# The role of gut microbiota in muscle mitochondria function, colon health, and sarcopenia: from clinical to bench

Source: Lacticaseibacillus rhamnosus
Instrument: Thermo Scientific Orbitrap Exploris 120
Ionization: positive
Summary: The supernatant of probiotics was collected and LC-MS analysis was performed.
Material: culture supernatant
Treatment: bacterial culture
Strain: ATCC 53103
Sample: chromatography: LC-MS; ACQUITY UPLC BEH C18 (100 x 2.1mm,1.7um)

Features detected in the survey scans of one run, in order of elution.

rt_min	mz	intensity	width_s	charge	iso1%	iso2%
1.69	680.4	3.4e6	17	-	-	-
1.69	679.8	3.1e6	11	-	-	-
1.69	695.1	3.0e6	18	-	-	-
1.69	680.1	2.6e6	19	-	-	-
1.69	909.1	2.6e6	17	-	-	-
1.69	908.6	2.5e6	20	-	-	-
1.69	344.3	2.3e6	9	1	21	-
1.69	656.8	1.7e6	12	-	-	-
1.69	709.1	1.7e6	7	-	-	-
1.69	554.8	1.5e6	5	-	-	-
1.69	695.8	1.3e6	11	-	-	-
1.69	1011.6	1.2e6	11	-	-	-
1.69	78.2	1.2e6	9	-	-	-
1.69	657.1	1.0e6	9	-	-	-
1.69	937.1	9.7e5	5	-	-	-
1.69	151.1	9.6e5	5	-	-	-
1.69	438.3	9.2e5	8	-	-	-
1.69	632.4	8.7e5	7	-	-	-
1.69	720.8	8.3e5	13	-	-	-
1.69	622.4	7.1e5	9	-	-	-
1.69	720.1	7.0e5	19	-	-	-
1.69	456.8	6.6e5	11	-	-	-
1.69	1031.7	6.4e5	17	-	-	-
1.69	1017.3	6.3e5	13	-	-	-
1.69	1009.0	6.0e5	13	-	-	-
1.69	777.1	5.9e5	2	-	-	-
1.69	985.3	5.2e5	5	-	-	-
1.70	257.1	4.6e6	6	-	-	-
1.70	1018.3	2.0e6	11	-	-	-
1.70	1018.7	2.0e6	15	-	-	-
1.70	1033.0	1.9e6	9	1	35	-
1.70	1018.0	1.6e6	6	1	66	-
1.70	224.1	1.5e6	7	-	-	-
1.70	1011.1	1.2e6	5	1	67	-
1.70	1070.2	1.2e6	9	-	-	-
1.70	503.3	1.2e6	9	-	-	-
1.70	1010.6	1.0e6	7	-	-	-
1.70	1008.7	9.0e5	7	1	71	-
1.70	1033.2	8.8e5	10	1	78	-
1.70	647.4	8.7e5	19	1	52	-
